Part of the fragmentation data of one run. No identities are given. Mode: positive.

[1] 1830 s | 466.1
```
464.8   0.08
465.2   1.00
466.4   0.35
```

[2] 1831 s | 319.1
```
316.8   0.15
319.1   1.00
```

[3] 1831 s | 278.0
```
276.0   0.08
278.0   1.00
278.2   0.13
```

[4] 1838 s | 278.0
```
276.0   0.06
278.0   1.00
278.3   0.35
```

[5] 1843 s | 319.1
```
317.0   0.23
319.1   1.00
```

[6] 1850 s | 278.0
```
276.1   0.60
277.9   1.00
278.1   0.90
```

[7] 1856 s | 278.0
```
276.1   0.47
278.2   1.00
```

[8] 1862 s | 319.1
```
317.0   0.03
319.1   1.00
```

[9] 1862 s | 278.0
```
276.1   0.15
278.2   1.00
```

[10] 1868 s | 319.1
```
317.0   0.01
317.2   0.28
319.1   1.00
```

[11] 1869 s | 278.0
```
276.1   0.41
278.0   1.00
278.2   0.38
```

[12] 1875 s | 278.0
```
276.1   0.55
277.7   0.08
278.0   1.00
278.2   0.73
```

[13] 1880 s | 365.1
```
363.2   0.65
365.0   1.00
365.3   0.03
```

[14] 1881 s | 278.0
```
276.2   0.60
277.7   0.07
278.0   1.00
278.3   0.14
```

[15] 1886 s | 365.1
```
363.2   1.00
365.0   0.93
365.3   0.02
```

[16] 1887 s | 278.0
```
276.2   0.71
278.0   1.00
```

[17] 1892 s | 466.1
```
464.5   0.37
466.2   1.00
```

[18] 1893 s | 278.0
```
276.2   0.54
278.0   1.00
278.2   0.11
```

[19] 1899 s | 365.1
```
363.2   0.05
365.2   1.00
```

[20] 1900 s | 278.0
```
275.9   0.65
276.2   0.36
278.2   1.00
```

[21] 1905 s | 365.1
```
364.1   0.38
365.1   1.00
```

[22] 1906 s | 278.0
```
275.9   0.71
278.0   1.00
278.2   0.75
```

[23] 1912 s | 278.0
```
275.7   0.62
276.0   0.32
278.0   1.00
278.2   0.72
```

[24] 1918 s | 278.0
```
276.0   0.28
276.5   0.18
278.1   1.00
```

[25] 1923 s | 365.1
```
363.3   0.10
365.1   1.00
```

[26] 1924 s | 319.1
```
317.2   0.57
319.0   1.00
319.3   0.17
319.4   0.04
```

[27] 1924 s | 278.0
```
276.5   0.07
278.0   1.00
```

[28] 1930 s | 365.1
```
364.3   0.05
365.1   1.00
```

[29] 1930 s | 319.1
```
317.3   0.36
319.0   1.00
319.4   0.16
```

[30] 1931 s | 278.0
```
275.6   0.10
276.1   0.18
278.0   1.00
278.2   0.19
```

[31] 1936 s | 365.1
```
364.3   0.03
365.1   1.00
```

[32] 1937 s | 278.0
```
275.6   0.07
276.1   1.00
278.1   0.51
```

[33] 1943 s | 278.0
```
276.1   1.00
278.0   0.99
278.2   0.15
```

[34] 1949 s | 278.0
```
275.3   0.07
276.2   0.15
278.0   1.00
278.2   0.14
```

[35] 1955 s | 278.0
```
275.3   0.17
276.1   0.55
278.1   1.00
```

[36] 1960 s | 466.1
```
465.1   1.00
465.3   0.03
466.2   0.91
```

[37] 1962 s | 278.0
```
276.1   0.75
276.4   0.09
278.1   1.00
```

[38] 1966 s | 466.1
```
464.1   1.00
465.8   0.38
466.2   0.87
466.3   0.15
```

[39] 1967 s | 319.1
```
317.2   0.13
319.1   1.00
```

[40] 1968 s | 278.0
```
276.1   0.43
276.4   0.05
278.1   1.00
278.4   0.04
```

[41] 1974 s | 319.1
```
317.1   0.12
319.1   1.00
```

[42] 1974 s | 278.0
```
276.1   0.25
278.1   1.00
278.3   0.10
```

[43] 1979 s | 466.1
```
464.0   1.00
466.1   0.09
```

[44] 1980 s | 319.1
```
316.2   0.20
317.1   0.15
319.1   1.00
```

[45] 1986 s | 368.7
```
162.9   0.01
177.1   0.01
181.1   0.02
209.0   0.05
268.2   0.01
291.2   0.01
309.3   0.01
323.2   0.01
337.1   0.01
348.8   0.01
349.3   0.04
350.1   0.01
368.4   1.00
368.8   0.23
```

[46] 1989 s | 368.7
```
123.2   0.01
137.2   0.01
178.9   0.02
197.2   0.01
209.0   0.01
237.0   0.02
239.1   0.01
295.1   0.01
309.1   0.01
311.0   0.01
335.2   0.02
349.4   0.02
368.4   1.00
368.8   0.19
```

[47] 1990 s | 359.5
```
137.2   0.01
197.2   0.01
210.9   0.01
271.1   0.02
311.3   0.01
313.2   0.02
323.1   0.01
329.3   0.01
331.3   0.12
331.7   0.02
332.4   0.01
341.1   0.02
359.3   1.00
359.7   0.20
```

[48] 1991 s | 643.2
```
224.2   0.92
230.7   0.48
250.8   0.57
281.2   0.53
283.0   0.67
291.1   0.57
293.2   0.57
397.2   1.00
420.2   0.57
429.2   0.48
444.2   0.53
483.1   0.50
604.1   0.48
613.2   0.58
```

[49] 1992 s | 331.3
```
128.3   0.04
167.1   0.04
313.1   0.21
313.5   0.02
331.3   1.00
331.7   0.20
```

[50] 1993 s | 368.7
```
123.2   0.02
163.2   0.02
181.0   0.01
209.0   0.07
240.9   0.01
249.1   0.02
295.0   0.01
305.1   0.01
323.3   0.02
349.2   0.03
351.2   0.02
367.2   0.26
368.4   1.00
368.8   0.21
```

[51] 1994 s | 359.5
```
211.0   0.01
265.9   0.01
271.0   0.02
277.1   0.01
285.0   0.01
286.1   0.01
311.2   0.02
329.3   0.01
331.3   0.10
331.7   0.01
340.0   0.01
341.2   0.02
359.3   1.00
359.7   0.18
```

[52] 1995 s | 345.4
```
123.2   0.23
137.1   0.21
197.0   0.34
213.1   0.12
253.0   0.12
271.0   0.75
271.3   0.13
271.9   0.10
298.9   0.12
299.9   0.09
326.0   0.18
327.2   0.56
345.1   1.00
345.5   0.13
```

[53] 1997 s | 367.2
```
191.0   0.23
193.1   0.17
209.0   0.14
252.9   0.18
261.1   0.19
265.0   0.21
268.8   0.20
286.9   0.15
295.3   0.12
305.1   0.11
309.2   0.17
321.1   1.00
321.5   0.12
349.3   0.25
```

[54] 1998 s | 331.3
```
131.1   0.08
214.9   0.08
216.9   0.04
295.2   0.04
313.4   0.04
313.7   0.01
331.2   1.00
331.6   0.14
```

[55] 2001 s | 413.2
```
180.9   0.35
193.0   0.45
209.0   0.64
223.0   0.51
224.9   0.43
253.0   0.59
283.1   0.99
296.1   0.31
301.0   0.67
325.2   0.32
339.2   1.00
376.0   0.28
394.2   0.76
395.2   0.75
```

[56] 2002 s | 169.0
```
81.5   0.05
81.9   0.02
109.3   1.00
109.7   0.15
110.3   0.07
111.2   0.04
111.5   0.01
123.2   0.26
123.7   0.02
138.9   0.01
141.2   0.03
150.1   0.03
151.0   0.09
168.7   0.03
```

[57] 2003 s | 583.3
```
251.0   0.69
269.0   1.00
271.0   0.61
285.4   0.62
323.1   0.73
344.7   0.78
353.2   0.62
361.0   0.91
411.2   0.73
452.2   0.75
477.1   0.68
538.3   0.65
564.3   0.79
565.0   0.77
```

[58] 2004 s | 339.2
```
122.3   0.43
164.1   0.54
164.5   0.04
251.2   1.00
251.7   0.06
```

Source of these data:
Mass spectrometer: Amazon SL (Bruker Daltonics amaZon series)
Sample: method: LC-MS/MS MRM positive mode, ion trap; run type: standard; dose: 300% of reference level
Dataset: Quantification and validation (MRM) of analysis - compounds isolated from Heteropterys umbellata (Malpighiaceae)
MassIVE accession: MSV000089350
